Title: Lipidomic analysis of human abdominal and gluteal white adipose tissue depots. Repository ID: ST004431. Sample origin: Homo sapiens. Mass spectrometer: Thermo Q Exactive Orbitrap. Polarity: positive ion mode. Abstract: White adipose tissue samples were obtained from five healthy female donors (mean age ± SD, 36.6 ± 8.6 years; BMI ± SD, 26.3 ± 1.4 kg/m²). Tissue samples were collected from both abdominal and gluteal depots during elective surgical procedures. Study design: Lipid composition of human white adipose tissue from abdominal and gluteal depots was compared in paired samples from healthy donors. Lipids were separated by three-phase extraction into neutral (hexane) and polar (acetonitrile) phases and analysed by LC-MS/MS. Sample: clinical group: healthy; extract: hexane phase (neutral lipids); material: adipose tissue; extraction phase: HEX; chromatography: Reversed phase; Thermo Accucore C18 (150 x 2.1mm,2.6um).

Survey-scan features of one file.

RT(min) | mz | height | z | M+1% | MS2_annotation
17.45 | 519.4421 | 2.1e6 | 1 | 37 |
17.49 | 816.7088 | 3.0e8 | 1 | 58 |
17.49 | 769.6324 | 3.8e7 | 1 | 53 |
17.49 | 800.6768 | 1.2e7 | 1 | 55 | C50H90NO6+
17.49 | 764.7354 | 2.6e6 | 1 | 54 |
17.49 | 491.4103 | 2.2e6 | 1 | 34 |
17.49 | 523.4735 | 2.0e6 | 1 | 32 | C33H64O5 [M+H-H2O]+
17.53 | 785.6077 | 7.5e6 | 1 | 51 |
17.53 | 918.7557 | 7.2e6 | 1 | 72 | C59H100NO6+
17.53 | 816.6290 | 1.9e6 | 1 | 61 |
17.58 | 821.6637 | 2.9e7 | 1 | 53 |
17.58 | 995.3330 | 3.6e6 | 1 | 83 |
17.58 | 994.3308 | 3.3e6 | - | - |
17.58 | 904.7956 | 2.3e6 | 1 | 67 |
17.58 | 854.7247 | 2.2e6 | 1 | 62 | TG 51:6, C54H92O6 [M+NH4]+
17.62 | 880.7181 | 2.0e7 | 1 | 74 |
17.62 | 837.6397 | 6.1e6 | 1 | 52 |
17.62 | 885.6720 | 2.0e6 | 1 | 51 |
17.66 | 906.8106 | 1.8e6 | 1 | 54 |
17.71 | 866.7243 | 1.1e7 | 1 | 59 | TG 52:7, C55H92O6 [M+NH4]+
17.75 | 868.7403 | 9.3e7 | 1 | 60 |
17.79 | 842.7244 | 1.8e8 | 1 | 59 | TG 50:5, C53H92O6 [M+NH4]+
17.79 | 847.6797 | 2.0e7 | 1 | 58 |
17.79 | 863.6541 | 4.1e6 | 1 | 63 |
17.79 | 878.7795 | 2.5e6 | 1 | 48 |
17.79 | 860.7342 | 1.9e6 | 1 | 60 |
17.84 | 894.7562 | 1.1e8 | 1 | 60 |
17.84 | 840.7093 | 1.8e7 | 1 | 60 | TG 50:6, C53H90O6 [M+NH4]+
17.84 | 892.7406 | 1.1e7 | 1 | 60 | TG 54:8, C57H94O6 [M+NH4]+
17.84 | 845.6656 | 2.7e6 | 1 | 61 |
17.88 | 886.7493 | 2.7e6 | 1 | 59 |
17.92 | 752.6781 | 6.3e7 | 1 | 52 | TG 43:1, C46H86O6 [M+NH4]+
17.92 | 757.6333 | 1.1e7 | 1 | 45 | C46H86NaO6+
17.92 | 915.6851 | 3.6e6 | 1 | 73 |
17.97 | 804.7094 | 4.2e7 | 1 | 57 | TG 47:3, C50H90O6 [M+NH4]+
17.97 | 899.7110 | 1.7e7 | 1 | 67 |
17.97 | 809.6649 | 7.1e6 | 1 | 58 |
17.97 | 944.7715 | 5.3e6 | 1 | 66 | TG 58:10, C61H98O6 [M+NH4]+
18.01 | 778.6938 | 5.9e7 | 1 | 53 | TG 45:2, C48H88O6 [M+NH4]+
18.01 | 726.6625 | 3.6e7 | 1 | 48 | TG 41:0, C44H84O6 [M+NH4]+
18.01 | 918.8130 | 1.5e7 | 1 | 61 |
18.01 | 783.6490 | 1.0e7 | 1 | 53 | C48H88O6 [M+Na]+
18.01 | 731.6179 | 6.1e6 | 1 | 53 |
18.01 | 923.7715 | 5.9e6 | 1 | 60 |
18.01 | 835.6805 | 3.4e6 | - | - | C52H92O6 [M+Na]+
18.01 | 799.6245 | 1.9e6 | 1 | 51 |
18.10 | 873.6955 | 1.6e7 | 1 | 62 |
18.10 | 889.6701 | 3.6e6 | 1 | 58 |
18.10 | 861.6960 | 1.9e6 | 1 | 61 |
18.14 | 892.7975 | 2.3e7 | 1 | 61 | C55H106NO7+
18.14 | 897.7576 | 1.1e7 | 1 | 56 |
18.14 | 925.7259 | 2.4e6 | 1 | 61 |
18.14 | 836.6836 | 1.9e6 | 1 | 30 |
18.19 | 830.7246 | 2.0e7 | 1 | 60 | TG 49:4, C52H92O6 [M+NH4]+
18.19 | 918.7565 | 5.9e6 | - | - | C59H100NO6+
18.28 | 882.7549 | 8.3e6 | 1 | 63 | TG 53:6, C56H96O6 [M+NH4]+
18.28 | 866.7803 | 5.5e6 | 1 | 59 |
18.28 | 839.6536 | 5.2e6 | - | - |
18.28 | 862.7495 | 2.2e6 | 1 | 57 |
18.28 | 891.6681 | 2.0e6 | - | - |
18.32 | 797.6639 | 4.6e7 | 1 | 52 |
18.32 | 856.7401 | 1.8e7 | 1 | 64 | TG 51:5, C54H94O6 [M+NH4]+
18.32 | 813.6384 | 7.1e6 | 1 | 64 |
18.32 | 932.8301 | 2.6e6 | 1 | 51 |
18.41 | 521.4576 | 8.3e6 | 1 | 38 | C33H62O5 [M+H-H2O]+
18.41 | 836.7336 | 5.2e6 | 1 | 64 |
18.41 | 549.4895 | 5.2e6 | 1 | 43 | C35H65O4+
18.41 | 601.5217 | 2.2e6 | 1 | 45 | C39H70O5 [M+H-H2O]+
18.45 | 818.7244 | 1.2e9 | 1 | 58 |
18.45 | 766.6937 | 8.9e8 | 1 | 52 | TG 44:1, C47H88O6 [M+NH4]+
18.45 | 823.6792 | 3.6e7 | 1 | 59 |
18.45 | 771.6484 | 2.8e7 | 1 | 50 | C47H88O6 [M+Na]+
18.45 | 493.4260 | 6.2e6 | 1 | 36 | C31H57O4+
18.45 | 906.8102 | 3.8e6 | 1 | 71 |
18.45 | 547.4729 | 3.0e6 | 1 | 49 | C35H63O4+
18.45 | 840.6600 | 2.7e6 | 1 | 45 |
18.49 | 818.7885 | 4.2e6 | 1 | 50 |
18.49 | 787.6241 | 4.1e6 | 1 | 41 |
18.49 | 577.5193 | 2.9e6 | 1 | 35 | C37H69O4+
18.49 | 818.6210 | 2.8e6 | 1 | 49 |
18.58 | 792.7093 | 1.1e9 | 1 | 54 | TG 46:2, C49H90O6 [M+NH4]+
18.58 | 740.6779 | 4.1e8 | 1 | 50 |
18.58 | 745.6328 | 1.2e7 | 1 | 54 |
18.58 | 495.4420 | 7.1e6 | 1 | 37 |
18.58 | 467.4106 | 5.7e6 | 1 | 30 | C29H55O4+
18.58 | 519.4416 | 4.8e6 | 1 | 31 |
18.58 | 523.4732 | 4.1e6 | 1 | 35 |
18.58 | 844.6731 | 3.8e6 | - | - |
18.58 | 575.5053 | 2.9e6 | 1 | 42 | C37H67O4+
18.58 | 793.7740 | 2.3e6 | - | - |
18.62 | 740.7469 | 2.7e6 | - | - |
18.62 | 740.7330 | 2.2e6 | - | - |
18.67 | 587.5544 | 2.1e6 | 1 | 35 |
18.71 | 914.7825 | 2.2e6 | 1 | 56 |
18.71 | 845.6759 | 2.1e6 | - | - |
18.75 | 844.7400 | 7.5e8 | 1 | 57 | TG 50:4, C53H94O6 [M+NH4]+
18.75 | 896.7711 | 7.2e8 | 1 | 63 | TG 54:6, C57H98O6 [M+NH4]+
18.75 | 849.6952 | 2.8e7 | 1 | 58 | C53H94NaO6+
18.75 | 901.7259 | 2.6e7 | 1 | 63 | C57H98O6 [M+Na]+
18.75 | 865.6690 | 5.5e6 | 1 | 56 |
18.75 | 917.7021 | 4.5e6 | 1 | 73 |
18.80 | 894.7559 | 4.0e7 | - | - | TG 54:7, C57H96O6 [M+NH4]+
18.80 | 908.7719 | 3.3e6 | - | - | TG 55:7, C58H98O6 [M+NH4]+
18.80 | 896.6978 | 3.3e6 | 1 | 42 |
18.80 | 827.7096 | 2.1e6 | - | - |
18.84 | 754.6934 | 5.1e7 | 1 | 52 | TG 43:0, C46H88O6 [M+NH4]+
18.84 | 946.7870 | 2.2e7 | 1 | 69 |
18.84 | 888.7670 | 5.0e6 | 1 | 75 | C55H98O7 [M+NH4]+
18.84 | 759.6502 | 3.0e6 | - | - | C46H88NaO6+
18.93 | 870.7561 | 7.8e8 | 1 | 60 | TG 52:5, C55H96O6 [M+NH4]+
18.93 | 875.7107 | 3.2e7 | 1 | 62 | C55H96O6 [M+Na]+
18.93 | 891.6864 | 5.1e6 | 1 | 63 |
18.93 | 752.6750 | 3.3e6 | 1 | 44 | C46H86O6 [M+NH4]+
18.93 | 909.7720 | 2.3e6 | - | - |
18.97 | 920.7714 | 6.9e7 | 1 | 62 |
18.97 | 868.7404 | 3.0e7 | 1 | 59 | TG 52:6, C55H94O6 [M+NH4]+
18.97 | 809.7350 | 5.8e6 | - | - | C49H97N2O6+
18.97 | 870.8450 | 3.7e6 | 1 | 73 |
18.97 | 925.7254 | 3.5e6 | 1 | 69 |
18.97 | 870.8251 | 2.8e6 | 1 | 74 |
18.97 | 972.7996 | 2.1e6 | 1 | 55 | C63H106NO6+
19.01 | 780.7095 | 1.6e8 | 1 | 52 | TG 45:1, C48H90O6 [M+NH4]+
19.01 | 785.6641 | 9.1e6 | 1 | 60 | C48H90NaO6+
19.06 | 832.7408 | 1.7e8 | 1 | 59 | TG 49:3, C52H94O6 [M+NH4]+
19.06 | 837.6954 | 9.6e6 | 1 | 59 |
19.10 | 804.7803 | 2.9e6 | 1 | 56 |
19.10 | 912.7635 | 2.0e6 | 1 | 67 |
19.14 | 806.7252 | 1.5e8 | 1 | 55 | TG 47:2, C50H92O6 [M+NH4]+
19.14 | 884.7712 | 6.0e7 | 1 | 58 |
19.14 | 811.6807 | 1.1e7 | 1 | 51 | C50H92O6 [M+Na]+
19.14 | 863.7114 | 7.9e6 | 1 | 65 | C54H96O6 [M+Na]+
19.14 | 889.7264 | 3.6e6 | 1 | 59 |
19.19 | 858.7559 | 1.3e8 | 1 | 62 | TG 51:4, C54H96O6 [M+NH4]+
19.19 | 754.6936 | 8.1e7 | 1 | 50 | TG 43:0, C46H88O6 [M+NH4]+
19.19 | 759.6497 | 4.9e6 | 1 | 71 | C46H88NaO6+
19.19 | 953.7559 | 2.9e6 | 1 | 69 |
19.19 | 934.7868 | 2.5e6 | 1 | 70 | TG 57:8, C60H100O6 [M+NH4]+
19.23 | 922.7868 | 2.1e8 | 1 | 67 | TG 56:7, C59H100O6 [M+NH4]+
19.23 | 948.8022 | 5.0e7 | 1 | 68 |
19.23 | 927.7418 | 1.2e7 | 1 | 66 | C59H100O6 [M+Na]+
19.23 | 910.7867 | 6.2e6 | 1 | 57 | TG 55:6, C58H100O6 [M+NH4]+
19.23 | 920.8284 | 5.4e6 | 1 | 53 |
19.23 | 943.7073 | 2.2e6 | - | - |
19.27 | 867.6842 | 6.4e6 | 1 | 56 |
19.27 | 919.6982 | 4.1e6 | 1 | 53 |
19.32 | 851.7105 | 4.4e7 | 1 | 59 | C53H96O6 [M+Na]+
19.32 | 846.6901 | 8.3e6 | - | - |
19.36 | 548.4765 | 2.1e6 | - | - |
19.40 | 820.7409 | 1.6e9 | 1 | 57 | TG 48:2, C51H94O6 [M+NH4]+
19.40 | 825.6954 | 3.3e7 | 1 | 58 | C51H94O6 [M+Na]+
19.40 | 521.4577 | 1.1e7 | 1 | 32 | C33H62O5 [M+H-H2O]+
19.40 | 603.5360 | 4.1e6 | 1 | 39 | C39H71O4+
19.40 | 841.6681 | 3.8e6 | 1 | 60 |
19.45 | 820.8046 | 4.7e6 | - | - |
19.45 | 820.8447 | 3.4e6 | - | - |
19.45 | 820.8678 | 1.8e6 | - | - |
19.49 | 547.4736 | 5.7e6 | - | - | C35H63O4+
19.53 | 847.6915 | 6.0e6 | - | - |
19.53 | 829.7299 | 2.6e6 | - | - | C53H97O6+
19.58 | 846.7562 | 1.8e9 | 1 | 60 | TG 50:3, C53H96O6 [M+NH4]+
19.58 | 794.7251 | 9.9e8 | 1 | 55 |
19.58 | 898.7867 | 9.1e8 | 1 | 63 | TG 54:5, C57H100O6 [M+NH4]+
19.58 | 799.6794 | 1.6e7 | 1 | 51 |
19.58 | 903.7425 | 1.3e7 | 1 | 64 | C57H100O6 [M+Na]+
19.58 | 549.4890 | 8.5e6 | 1 | 36 | C35H66O5 [M+H-H2O]+
19.58 | 495.4416 | 6.0e6 | 1 | 38 | C31H59O4+
19.58 | 577.5209 | 4.4e6 | 1 | 54 | C37H69O4+
19.58 | 601.5193 | 4.1e6 | 1 | 54 | C39H70O5 [M+H-H2O]+
19.58 | 847.6503 | 2.5e6 | - | - |
19.58 | 847.8675 | 2.1e6 | - | - |
19.62 | 898.6944 | 6.0e6 | - | - |
19.62 | 847.8271 | 4.1e6 | - | - |
19.62 | 573.4891 | 2.7e6 | 1 | 45 |
19.71 | 575.5044 | 5.9e6 | 1 | 48 | C37H67O4+
19.71 | 872.8861 | 4.2e6 | 1 | 59 |
19.75 | 768.7094 | 3.7e8 | 1 | 52 |
19.75 | 948.8033 | 1.6e7 | 1 | 72 |
19.75 | 872.6838 | 1.3e7 | 1 | 56 |
19.75 | 872.7013 | 1.1e7 | 1 | 60 |
19.75 | 523.4737 | 8.3e6 | 1 | 40 | C33H64O5 [M+H-H2O]+
19.75 | 599.5054 | 2.7e6 | 1 | 36 |
19.80 | 773.6660 | 9.3e6 | 1 | 49 |
19.84 | 872.7719 | 1.8e9 | 1 | 60 |
19.84 | 855.7403 | 2.5e6 | - | - |
19.84 | 846.8232 | 1.8e6 | - | - |
19.88 | 877.7266 | 3.8e7 | 1 | 62 |
19.88 | 872.8426 | 7.8e6 | 1 | 69 |
19.88 | 893.7021 | 5.4e6 | 1 | 54 |
19.88 | 806.7235 | 4.2e6 | 1 | 50 | TG 47:2, C50H92O6 [M+NH4]+
19.88 | 945.7106 | 2.5e6 | - | - |
19.88 | 856.7521 | 2.5e6 | - | - |
19.93 | 922.7869 | 1.1e8 | 1 | 66 |
19.93 | 927.7413 | 3.6e6 | - | - |
20.02 | 834.7567 | 4.5e8 | 1 | 58 | TG 49:2, C52H96O6 [M+NH4]+
20.02 | 886.7868 | 1.9e8 | 1 | 61 | TG 53:4, C56H100O6 [M+NH4]+
20.02 | 782.7253 | 6.4e7 | 1 | 53 | TG 45:0, C48H92O6 [M+NH4]+
20.02 | 839.7112 | 1.5e7 | 1 | 61 | C52H96NaO6+
20.02 | 855.6868 | 1.9e6 | 1 | 53 | C52H96KO6+
20.06 | 780.7089 | 6.7e6 | 1 | 51 | TG 45:1, C48H90O6 [M+NH4]+
20.06 | 891.7417 | 5.7e6 | 1 | 58 |
